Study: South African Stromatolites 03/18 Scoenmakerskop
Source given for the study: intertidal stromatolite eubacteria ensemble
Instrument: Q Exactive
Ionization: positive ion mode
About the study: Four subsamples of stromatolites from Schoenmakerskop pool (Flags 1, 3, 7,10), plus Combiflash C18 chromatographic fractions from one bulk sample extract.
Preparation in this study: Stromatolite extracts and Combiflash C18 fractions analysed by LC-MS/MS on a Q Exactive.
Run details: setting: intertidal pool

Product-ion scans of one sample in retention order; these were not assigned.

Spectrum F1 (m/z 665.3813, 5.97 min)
81.070(0.05)
91.902(0.06)
91.907(0.05)
95.086(0.05)
109.101(0.05)
118.061(0.05)
147.136(0.05)
285.243(0.13)
286.246(0.10)
311.257(0.07)
312.260(0.06)
385.147(0.06)
468.340(0.09)
493.001(0.06)
532.240(0.06)
614.555(0.06)
665.386(1.00)

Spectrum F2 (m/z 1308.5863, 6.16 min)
91.906(0.04)
155.070(1.00)
241.107(0.14)
259.115(0.05)
293.169(0.03)
327.144(0.12)
345.154(0.07)
470.802(0.03)
488.735(0.04)
1107.602(0.04)

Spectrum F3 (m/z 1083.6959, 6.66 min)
79.960(0.05)
103.934(0.05)
182.234(0.05)
195.056(0.06)
306.961(0.06)
317.256(0.06)
903.629(0.43)
963.653(0.21)
1023.664(0.25)
1083.697(1.00)

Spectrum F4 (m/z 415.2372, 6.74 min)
80.948(0.05)
90.977(0.06)
220.934(0.06)
278.893(0.03)
288.923(0.04)
295.193(0.15)
313.205(1.00)
331.216(0.69)
336.219(0.08)
354.232(0.05)
369.231(0.16)
387.243(0.05)
415.236(0.10)

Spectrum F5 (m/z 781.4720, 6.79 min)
83.099(0.05)
85.029(0.06)
91.905(0.09)
111.941(0.05)
247.892(0.05)
307.152(0.38)
313.276(0.08)
372.447(0.07)
713.441(0.16)
781.470(1.00)

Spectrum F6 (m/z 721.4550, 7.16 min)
78.942(0.04)
81.070(0.05)
83.086(0.05)
93.070(0.06)
97.029(0.04)
109.101(0.06)
121.101(0.04)
123.936(0.04)
145.102(0.06)
145.114(0.04)
257.141(0.05)
309.242(0.05)
441.211(0.09)
521.308(0.15)
527.429(0.10)
559.436(0.13)
721.452(1.00)

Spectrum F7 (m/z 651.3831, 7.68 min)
90.977(0.17)
583.397(1.00)
605.380(0.20)
624.424(0.03)

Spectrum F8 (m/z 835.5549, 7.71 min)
91.904(0.08)
95.086(0.03)
319.225(0.08)
375.255(0.04)
537.305(0.11)
539.318(0.12)
673.497(0.04)
835.552(1.00)

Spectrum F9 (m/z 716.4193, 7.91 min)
123.042(0.09)
181.047(0.24)
184.035(0.05)
185.042(0.41)
195.062(0.07)
201.037(0.24)
227.053(0.14)
301.090(1.00)
313.273(0.06)
315.105(0.18)
317.086(0.07)
360.104(0.12)
373.110(0.61)
377.266(0.60)
385.184(0.74)
387.124(0.08)
395.278(0.11)
415.149(0.10)
423.272(0.21)
429.174(0.08)
443.192(0.07)
457.204(0.22)
461.362(0.12)
471.219(0.09)
485.235(0.07)
497.309(0.81)
507.365(0.13)
513.268(0.06)
527.283(0.06)
556.321(0.11)
569.330(0.70)
583.344(0.15)
597.358(0.11)
611.376(0.14)
625.390(0.06)
716.421(0.29)

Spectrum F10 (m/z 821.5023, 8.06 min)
91.904(0.10)
193.898(0.06)
321.168(0.29)
390.682(0.06)
439.116(0.06)
658.176(0.07)
729.807(0.08)
761.489(0.08)
821.502(1.00)

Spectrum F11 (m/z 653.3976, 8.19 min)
90.977(0.12)
91.905(0.06)
154.890(0.05)
291.999(0.05)
585.413(1.00)
607.392(0.23)
627.188(0.05)

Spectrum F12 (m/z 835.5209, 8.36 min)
81.070(0.05)
107.086(0.04)
211.107(0.04)
218.091(0.04)
324.027(0.05)
361.200(0.15)
368.046(0.05)
497.309(0.11)
553.295(0.07)
561.472(0.05)
785.271(0.05)
835.523(1.00)
